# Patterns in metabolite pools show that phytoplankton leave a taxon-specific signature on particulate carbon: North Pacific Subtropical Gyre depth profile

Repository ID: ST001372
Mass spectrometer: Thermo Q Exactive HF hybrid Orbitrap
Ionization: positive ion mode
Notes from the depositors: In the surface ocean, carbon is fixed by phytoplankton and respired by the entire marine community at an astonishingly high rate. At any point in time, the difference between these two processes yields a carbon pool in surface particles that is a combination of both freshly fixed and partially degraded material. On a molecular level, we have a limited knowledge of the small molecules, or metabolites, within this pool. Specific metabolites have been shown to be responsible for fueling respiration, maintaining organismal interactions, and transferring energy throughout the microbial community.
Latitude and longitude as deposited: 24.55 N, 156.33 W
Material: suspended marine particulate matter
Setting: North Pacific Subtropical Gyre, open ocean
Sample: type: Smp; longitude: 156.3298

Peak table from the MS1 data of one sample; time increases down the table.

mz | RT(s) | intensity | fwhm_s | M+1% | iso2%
158.003 | 33 | 8.3e4 | 29 | - | -
176.103 | 33 | 8.2e4 | 29 | - | -
120.024 | 33 | 6.2e4 | 29 | - | -
139.982 | 34 | 8.9e4 | 29 | - | -
194.041 | 35 | 5.8e5 | 2 | - | -
195.025 | 35 | 5.7e5 | 1 | - | -
237.021 | 35 | 4.2e5 | 1 | - | -
333.430 | 35 | 6.6e5 | 2 | - | -
364.118 | 35 | 5.8e5 | 2 | - | -
292.484 | 35 | 5.8e5 | 2 | - | -
190.991 | 35 | 5.7e5 | 1 | - | -
402.964 | 35 | 5.5e5 | 1 | - | -
480.897 | 35 | 5.1e5 | 2 | - | -
184.033 | 35 | 4.0e5 | 1 | - | -
396.919 | 35 | 7.0e5 | 1 | - | -
103.549 | 35 | 6.9e5 | 2 | - | -
170.041 | 35 | 6.6e5 | 2 | - | -
300.473 | 35 | 6.3e5 | 2 | - | -
330.941 | 35 | 6.0e5 | 2 | - | -
112.987 | 35 | 5.8e5 | 3 | - | -
191.489 | 35 | 5.7e5 | 2 | - | -
481.396 | 35 | 5.0e5 | 2 | - | -
247.956 | 35 | 4.1e5 | 2 | - | -
280.976 | 36 | 6.7e5 | 2 | - | -
291.943 | 36 | 6.3e5 | 2 | - | -
102.971 | 36 | 6.2e5 | 2 | - | -
298.950 | 36 | 6.1e5 | 2 | - | -
231.108 | 36 | 5.9e5 | 3 | - | -
239.034 | 36 | 5.9e5 | 3 | - | -
300.975 | 36 | 5.9e5 | 2 | - | -
470.388 | 36 | 5.4e5 | 1 | - | -
225.977 | 36 | 4.7e5 | 3 | - | -
419.411 | 36 | 4.5e5 | 1 | - | -
265.967 | 36 | 4.4e5 | 3 | - | -
174.025 | 36 | 4.3e5 | 3 | - | -
472.866 | 36 | 4.3e5 | 3 | - | -
226.475 | 36 | 6.9e5 | 2 | - | -
260.555 | 36 | 6.4e5 | 3 | - | -
433.933 | 36 | 6.4e5 | 2 | - | -
179.054 | 36 | 6.3e5 | 2 | - | -
240.042 | 36 | 5.8e5 | 3 | - | -
284.004 | 36 | 5.7e5 | 2 | - | -
528.354 | 36 | 5.7e5 | 3 | - | -
160.516 | 36 | 5.5e5 | 3 | - | -
217.520 | 36 | 5.3e5 | 3 | - | -
322.934 | 36 | 5.1e5 | 3 | - | -
300.309 | 36 | 5.1e5 | 2 | - | -
485.874 | 36 | 4.9e5 | 2 | - | -
285.445 | 36 | 4.6e5 | 2 | - | -
367.432 | 36 | 4.6e5 | 1 | - | -
217.470 | 36 | 4.5e5 | 2 | - | -
156.503 | 36 | 4.4e5 | 3 | - | -
120.981 | 36 | 3.8e5 | 2 | - | -
231.993 | 36 | 7.1e5 | 3 | - | -
256.007 | 36 | 7.1e5 | 1 | - | -
350.913 | 36 | 7.1e5 | 2 | 61 | -
238.982 | 36 | 7.0e5 | 2 | - | -
246.989 | 36 | 7.0e5 | 3 | - | -
197.992 | 36 | 6.7e5 | 3 | - | -
246.491 | 36 | 6.6e5 | 2 | - | -
253.979 | 36 | 6.6e5 | 2 | - | -
149.478 | 36 | 6.6e5 | 2 | - | -
351.912 | 36 | 6.4e5 | 2 | - | -
143.011 | 36 | 6.4e5 | 2 | - | -
111.533 | 36 | 6.3e5 | 3 | - | -
393.413 | 36 | 6.3e5 | 2 | - | -
452.893 | 36 | 6.3e5 | 2 | - | -
281.939 | 36 | 6.1e5 | 2 | - | -
502.871 | 36 | 6.1e5 | 2 | - | -
164.518 | 36 | 6.0e5 | 3 | - | -
327.944 | 36 | 5.9e5 | 2 | - | -
375.446 | 36 | 5.9e5 | 2 | - | -
160.499 | 36 | 5.5e5 | 2 | - | -
163.502 | 36 | 5.3e5 | 1 | - | -
273.950 | 36 | 4.9e5 | 2 | - | -
321.936 | 36 | 4.9e5 | 3 | - | -
195.959 | 36 | 4.8e5 | 2 | - | -
185.024 | 36 | 4.8e5 | 3 | - | -
169.564 | 36 | 4.6e5 | 3 | - | -
413.899 | 36 | 4.6e5 | 3 | - | -
185.498 | 36 | 4.0e5 | 2 | - | -
263.996 | 36 | 3.9e5 | 2 | - | -
503.372 | 37 | 7.2e5 | 1 | - | -
231.975 | 37 | 7.1e5 | 2 | - | -
453.381 | 37 | 7.1e5 | 1 | - | -
374.946 | 37 | 7.0e5 | 2 | - | -
454.380 | 37 | 6.9e5 | 1 | - | -
382.934 | 37 | 6.8e5 | 2 | 72 | -
198.005 | 37 | 6.6e5 | 3 | - | -
99.532 | 37 | 6.6e5 | 2 | - | -
298.933 | 37 | 6.5e5 | 1 | - | -
364.911 | 37 | 6.5e5 | 2 | - | -
365.909 | 37 | 6.3e5 | 1 | - | -
263.050 | 37 | 6.3e5 | 2 | - | -
340.945 | 37 | 6.1e5 | 4 | - | -
394.411 | 37 | 5.9e5 | 2 | - | -
368.399 | 37 | 5.7e5 | 1 | - | -
334.443 | 37 | 5.6e5 | 2 | - | -
115.059 | 37 | 5.5e5 | 2 | - | -
365.927 | 37 | 5.4e5 | 2 | - | -
173.023 | 37 | 5.3e5 | 4 | - | -
363.438 | 37 | 5.2e5 | 3 | - | -
426.894 | 37 | 5.1e5 | 2 | - | -
258.462 | 37 | 5.1e5 | 1 | - | -
383.933 | 37 | 5.0e5 | 2 | - | -
146.975 | 37 | 4.7e5 | 1 | - | -
173.497 | 37 | 5.3e5 | 2 | - | -
384.918 | 37 | 6.3e5 | 1 | - | -
270.985 | 38 | 7.1e5 | 2 | - | -
487.843 | 38 | 4.7e5 | 2 | - | -
370.937 | 38 | 3.1e5 | 1 | - | -
413.267 | 38 | 2.2e5 | 1 | - | -
292.785 | 43 | 7.1e5 | 1 | - | -
376.733 | 43 | 6.6e5 | 1 | - | -
420.729 | 43 | 6.5e5 | 1 | - | -
217.895 | 43 | 6.2e5 | 1 | - | -
275.853 | 43 | 6.1e5 | 1 | - | -
318.774 | 43 | 5.9e5 | 1 | - | -
434.691 | 43 | 5.8e5 | 1 | - | -
260.815 | 43 | 5.7e5 | 1 | - | -
225.926 | 43 | 5.7e5 | 1 | - | -
490.653 | 43 | 5.7e5 | 1 | - | -
246.853 | 43 | 5.7e5 | 1 | - | -
488.656 | 43 | 5.6e5 | 1 | - | -
294.782 | 43 | 5.5e5 | 1 | - | -
386.761 | 43 | 5.4e5 | 1 | - | -
444.720 | 43 | 5.4e5 | 1 | - | -
215.897 | 43 | 5.3e5 | 1 | - | -
186.897 | 43 | 5.2e5 | 1 | - | -
428.700 | 43 | 5.0e5 | 1 | - | -
142.901 | 43 | 4.8e5 | 1 | - | -
556.644 | 43 | 4.6e5 | 1 | - | -
98.919 | 43 | 4.3e5 | 2 | - | -
200.962 | 43 | 4.3e5 | 1 | - | -
270.798 | 43 | 4.2e5 | 1 | - | -
492.650 | 43 | 3.5e5 | 1 | - | -
214.836 | 43 | 2.8e5 | 1 | - | -
564.735 | 43 | 6.8e5 | 1 | - | -
520.740 | 43 | 6.6e5 | 1 | - | -
328.821 | 43 | 6.6e5 | 3 | - | -
326.824 | 43 | 6.5e5 | 2 | - | -
270.862 | 43 | 6.5e5 | 3 | - | -
200.877 | 43 | 6.0e5 | 2 | - | -
298.880 | 43 | 5.2e5 | 4 | - | -
169.965 | 43 | 5.0e5 | 2 | - | -
300.877 | 43 | 4.7e5 | 2 | - | -
271.919 | 43 | 4.7e5 | 2 | - | -
224.865 | 43 | 4.7e5 | 2 | - | -
227.923 | 43 | 4.2e5 | 1 | - | -
282.824 | 43 | 4.2e5 | 1 | - | -
126.896 | 43 | 4.2e5 | 1 | - | -
340.783 | 43 | 3.9e5 | 1 | - | -
273.916 | 43 | 3.9e5 | 6 | - | -
241.904 | 43 | 3.7e5 | 4 | - | -
173.079 | 43 | 3.7e5 | 4 | - | -
426.824 | 43 | 3.6e5 | 2 | - | -
124.898 | 43 | 3.4e5 | 2 | - | -
202.874 | 43 | 3.2e5 | 3 | - | -
424.826 | 43 | 3.0e5 | 3 | - | -
185.978 | 43 | 2.8e5 | 1 | - | -
185.942 | 43 | 2.5e5 | 4 | - | -
508.774 | 44 | 6.4e5 | 1 | - | -
157.030 | 44 | 6.3e5 | 2 | - | -
196.926 | 44 | 6.3e5 | 2 | - | -
324.869 | 44 | 5.7e5 | 2 | - | -
392.856 | 44 | 5.7e5 | 2 | - | -
450.815 | 44 | 5.6e5 | 2 | - | -
642.752 | 44 | 5.4e5 | 2 | - | -
366.868 | 44 | 5.4e5 | 2 | - | -
472.810 | 44 | 5.4e5 | 2 | - | -
278.876 | 44 | 5.1e5 | 2 | - | -
572.768 | 44 | 5.0e5 | 1 | - | -
358.843 | 44 | 5.0e5 | 2 | - | -
654.717 | 44 | 4.9e5 | 1 | - | -
283.945 | 44 | 4.8e5 | 4 | - | -
664.746 | 44 | 4.8e5 | 1 | - | -
394.811 | 44 | 4.8e5 | 3 | - | -
346.863 | 44 | 4.6e5 | 1 | - | -
434.855 | 44 | 4.5e5 | 2 | - | -
290.855 | 44 | 4.5e5 | 2 | - | -
182.079 | 44 | 4.5e5 | 2 | - | -
640.755 | 44 | 4.5e5 | 2 | - | -
396.808 | 44 | 4.4e5 | 3 | - | -
368.865 | 44 | 4.2e5 | 2 | - | -
662.750 | 44 | 4.0e5 | 2 | - | -
462.798 | 44 | 3.5e5 | 2 | - | -
464.796 | 44 | 3.5e5 | 2 | - | -
700.710 | 44 | 3.4e5 | 1 | - | -
494.810 | 44 | 3.3e5 | 2 | - | -
384.842 | 44 | 2.8e5 | 3 | - | -
492.814 | 44 | 2.6e5 | 2 | - | -
171.063 | 44 | 2.5e5 | 4 | - | -
224.972 | 44 | 2.5e5 | 4 | - | -
157.084 | 44 | 2.4e5 | 3 | - | -
287.897 | 44 | 2.1e5 | 2 | - | -
606.788 | 44 | 6.9e5 | 2 | - | -
165.064 | 44 | 6.4e5 | 2 | - | -
338.850 | 44 | 6.2e5 | 2 | - | -
594.822 | 44 | 6.0e5 | 1 | - | -
310.906 | 44 | 5.6e5 | 2 | - | -
234.894 | 44 | 5.1e5 | 2 | - | -
652.781 | 44 | 5.0e5 | 2 | - | -
674.775 | 44 | 4.7e5 | 1 | - | -
490.870 | 44 | 4.5e5 | 1 | - | -
518.803 | 44 | 4.5e5 | 2 | - | -
368.872 | 44 | 4.3e5 | 1 | - | -
720.768 | 44 | 4.3e5 | 1 | - | -
406.837 | 44 | 4.2e5 | 2 | - | -
502.843 | 44 | 3.6e5 | 2 | - | -
164.128 | 44 | 3.5e5 | 2 | - | -
474.824 | 44 | 3.5e5 | 1 | - | -
436.852 | 44 | 3.5e5 | 2 | - | -
718.771 | 44 | 3.5e5 | 1 | - | -
300.884 | 44 | 3.4e5 | 1 | - | -
504.839 | 44 | 3.2e5 | 2 | - | -
252.046 | 44 | 3.0e5 | 5 | - | -
239.162 | 44 | 2.8e5 | 4 | - | -
446.881 | 44 | 2.6e5 | 1 | - | -
201.074 | 44 | 2.1e5 | 4 | - | -
179.994 | 44 | 2.0e5 | 1 | - | -
237.075 | 44 | 6.9e5 | 5 | - | -
476.907 | 44 | 6.6e5 | 2 | - | -
468.876 | 44 | 6.4e5 | 2 | - | -
498.902 | 44 | 6.1e5 | 1 | - | -
386.925 | 44 | 6.0e5 | 2 | - | -
602.854 | 44 | 5.5e5 | 1 | - | -
378.894 | 44 | 5.4e5 | 2 | - | -
177.135 | 44 | 5.4e5 | 2 | - | -
482.856 | 44 | 5.4e5 | 2 | - | -
660.813 | 44 | 5.1e5 | 1 | - | -
402.903 | 44 | 5.0e5 | 2 | - | -
152.947 | 44 | 4.9e5 | 2 | - | -
624.848 | 44 | 4.7e5 | 1 | - | -
616.816 | 44 | 4.6e5 | 1 | - | -
460.861 | 44 | 4.5e5 | 2 | - | -
444.884 | 44 | 4.4e5 | 2 | - | -
682.807 | 44 | 4.4e5 | 1 | - | -
536.863 | 44 | 4.3e5 | 1 | - | -
512.872 | 44 | 3.9e5 | 1 | - | -
193.065 | 44 | 3.6e5 | 5 | - | -
540.814 | 44 | 3.4e5 | 1 | - | -
550.843 | 44 | 3.3e5 | 1 | - | -
416.866 | 44 | 3.1e5 | 1 | - | -
232.908 | 44 | 3.0e5 | 3 | - | -
299.923 | 44 | 2.9e5 | 3 | - | -
452.830 | 44 | 2.9e5 | 2 | - | -
238.068 | 44 | 2.8e5 | 4 | - | -
326.884 | 44 | 2.7e5 | 2 | - | -
268.961 | 44 | 2.4e5 | 1 | - | -
215.137 | 44 | 2.3e5 | 2 | - | -
170.958 | 44 | 2.3e5 | 2 | - | -
180.574 | 44 | 2.2e5 | 5 | - | -
257.977 | 44 | 6.4e5 | 2 | - | -
472.827 | 44 | 5.9e5 | 2 | - | -
324.887 | 44 | 5.3e5 | 3 | - | -
348.878 | 44 | 4.1e5 | 2 | - | -
518.820 | 44 | 4.0e5 | 2 | - | -
450.833 | 44 | 4.0e5 | 2 | - | -
382.845 | 44 | 3.9e5 | 2 | - | -
212.903 | 44 | 3.8e5 | 3 | - | -
95.546 | 44 | 3.8e5 | 6 | - | -
394.871 | 44 | 3.7e5 | 2 | - | -
94.544 | 44 | 3.6e5 | 6 | - | -
296.971 | 44 | 3.5e5 | 2 | - | -
193.131 | 44 | 3.5e5 | 4 | - | -
293.974 | 44 | 2.7e5 | 2 | - | -
300.896 | 44 | 2.2e5 | 2 | - | -
123.115 | 44 | 2.0e5 | 2 | - | -
111.541 | 44 | 1.9e5 | 2 | - | -
239.967 | 45 | 6.9e5 | 2 | - | -
297.926 | 45 | 6.6e5 | 3 | - | -
204.123 | 45 | 5.6e5 | 6 | - | -
102.971 | 45 | 5.0e5 | 3 | - | -
255.944 | 45 | 3.5e5 | 2 | - | -
271.163 | 45 | 3.0e5 | 2 | - | -
124.038 | 45 | 2.9e5 | 6 | - | -
99.532 | 45 | 2.7e5 | 5 | - | -
168.100 | 45 | 2.6e5 | 1 | - | -
174.113 | 45 | 2.3e5 | 3 | - | -
147.048 | 45 | 4.6e5 | 3 | - | -
185.024 | 45 | 4.6e5 | 3 | - | -
120.981 | 45 | 4.4e5 | 3 | - | -
180.045 | 45 | 4.4e5 | 6 | - | -
171.006 | 45 | 4.2e5 | 4 | - | -
175.119 | 45 | 4.1e5 | 4 | - | -
323.091 | 45 | 3.6e5 | 5 | - | -
134.081 | 45 | 3.3e5 | 4 | - | -
314.858 | 45 | 3.2e5 | 4 | - | -
145.061 | 45 | 2.6e5 | 3 | - | -
102.533 | 45 | 2.4e5 | 5 | - | -
286.942 | 45 | 2.4e5 | 4 | - | -
358.836 | 45 | 1.8e5 | 3 | - | -
277.116 | 45 | 5.0e5 | 1 | - | -
231.971 | 45 | 2.8e5 | 7 | - | -
316.855 | 45 | 2.5e5 | 4 | - | -
247.949 | 45 | 2.1e5 | 5 | - | -
176.011 | 46 | 5.7e5 | 2 | - | -
273.095 | 46 | 4.0e5 | 2 | - | -
290.867 | 46 | 3.0e5 | 4 | - | -
185.092 | 46 | 2.1e5 | 2 | - | -
170.118 | 46 | 6.6e5 | 2 | - | -
114.559 | 46 | 6.5e5 | 5 | - | -
174.014 | 46 | 5.3e5 | 1 | - | -
133.097 | 46 | 4.7e5 | 6 | - | -
130.134 | 46 | 4.5e5 | 2 | - | -
120.066 | 46 | 4.4e5 | 5 | - | -
147.113 | 46 | 4.3e5 | 3 | - | -
161.063 | 46 | 4.0e5 | 2 | - | -
130.087 | 46 | 3.4e5 | 4 | - | -
278.901 | 46 | 3.4e5 | 5 | - | -
120.102 | 46 | 3.3e5 | 2 | - | -
144.982 | 46 | 3.2e5 | 2 | - | -
142.035 | 46 | 3.0e5 | 2 | - | -
143.118 | 46 | 2.7e5 | 2 | - | -
239.051 | 46 | 2.5e5 | 1 | - | -
130.050 | 46 | 2.4e5 | 1 | - | -
206.139 | 46 | 2.3e5 | 3 | - | -
149.092 | 46 | 2.2e5 | 4 | - | -
158.129 | 46 | 2.2e5 | 4 | - | -
112.087 | 46 | 2.1e5 | 7 | - | -
142.134 | 46 | 1.8e5 | 2 | - | -
138.028 | 46 | 1.8e5 | 6 | - | -
129.103 | 46 | 7.0e5 | 4 | - | -
218.139 | 46 | 6.1e5 | 2 | - | -
222.879 | 46 | 5.7e5 | 9 | - | -
189.124 | 46 | 3.8e5 | 2 | - | -
291.105 | 46 | 3.3e5 | 4 | - | -
213.124 | 46 | 3.0e5 | 2 | - | -
101.108 | 46 | 2.9e5 | 2 | - | -
141.102 | 46 | 2.7e5 | 4 | - | -
225.926 | 46 | 2.5e5 | 4 | - | -
191.054 | 46 | 2.2e5 | 2 | - | -
148.097 | 46 | 2.1e5 | 3 | - | -
116.107 | 46 | 2.0e5 | 4 | - | -
114.040 | 46 | 1.9e5 | 2 | - | -
140.118 | 46 | 1.5e5 | 5 | - | -
416.795 | 46 | 1.4e5 | 1 | - | -
175.108 | 47 | 6.9e5 | 3 | - | -
302.814 | 47 | 5.2e5 | 3 | - | -
312.783 | 47 | 4.1e5 | 6 | - | -
304.811 | 47 | 3.6e5 | 2 | - | -
215.897 | 47 | 3.6e5 | 6 | - | -
300.817 | 47 | 3.5e5 | 3 | - | -
280.838 | 47 | 3.2e5 | 8 | - | -
145.097 | 47 | 3.1e5 | 4 | - | -
142.007 | 47 | 2.9e5 | 6 | - | -
200.962 | 47 | 2.7e5 | 7 | - | -
428.761 | 47 | 2.7e5 | 3 | - | -
368.805 | 47 | 2.5e5 | 3 | - | -
362.770 | 47 | 2.5e5 | 2 | - | -
336.860 | 47 | 2.4e5 | 2 | - | -
180.575 | 47 | 2.4e5 | 4 | - | -
290.848 | 47 | 2.3e5 | 2 | - | -
287.897 | 47 | 2.3e5 | 3 | - | -
358.776 | 47 | 2.2e5 | 3 | - | -
231.875 | 47 | 2.0e5 | 7 | - | -
246.853 | 47 | 1.9e5 | 3 | - | -
224.876 | 47 | 1.9e5 | 8 | - | -
430.758 | 47 | 1.9e5 | 3 | - | -
420.729 | 47 | 1.8e5 | 2 | - | -
370.742 | 47 | 1.8e5 | 5 | - | -
233.872 | 47 | 1.8e5 | 8 | - | -
233.969 | 47 | 1.7e5 | 4 | - | -
214.943 | 47 | 1.7e5 | 7 | - | -
306.826 | 47 | 1.7e5 | 2 | - | -
158.081 | 47 | 1.7e5 | 2 | - | -
227.923 | 47 | 1.6e5 | 3 | - | -
304.829 | 47 | 1.5e5 | 2 | - | -
488.716 | 47 | 1.5e5 | 1 | - | -
394.819 | 47 | 1.4e5 | 2 | - | -
304.914 | 47 | 1.4e5 | 6 | - | -
442.723 | 47 | 1.4e5 | 1 | - | -
285.882 | 47 | 1.1e5 | 2 | - | -
260.936 | 47 | 4.6e5 | 6 | - | -
292.785 | 47 | 4.4e5 | 6 | - | -
131.118 | 47 | 3.8e5 | 2 | - | -
217.894 | 47 | 3.7e5 | 6 | - | -
372.738 | 47 | 3.6e5 | 3 | - | -
275.853 | 47 | 3.5e5 | 6 | - | -
360.773 | 47 | 3.5e5 | 2 | - | -
350.744 | 47 | 3.3e5 | 2 | - | -
148.043 | 47 | 3.3e5 | 3 | - | -
262.933 | 47 | 3.0e5 | 6 | - | -
294.782 | 47 | 2.8e5 | 6 | - | -
352.741 | 47 | 2.8e5 | 5 | - | -
374.736 | 47 | 2.8e5 | 2 | - | -
166.054 | 47 | 2.8e5 | 3 | - | -
290.788 | 47 | 2.7e5 | 6 | - | -
268.872 | 47 | 2.5e5 | 7 | - | -
273.856 | 47 | 2.3e5 | 6 | - | -
248.953 | 47 | 2.3e5 | 7 | - | -
430.697 | 47 | 2.2e5 | 2 | - | -
234.827 | 47 | 2.2e5 | 7 | - | -
282.835 | 47 | 2.0e5 | 8 | - | -
277.850 | 47 | 1.8e5 | 6 | - | -
432.695 | 47 | 1.8e5 | 5 | - | -
486.719 | 47 | 1.7e5 | 1 | - | -
338.797 | 47 | 1.5e5 | 7 | - | -
157.939 | 47 | 1.4e5 | 6 | - | -
348.807 | 47 | 1.4e5 | 2 | - | -
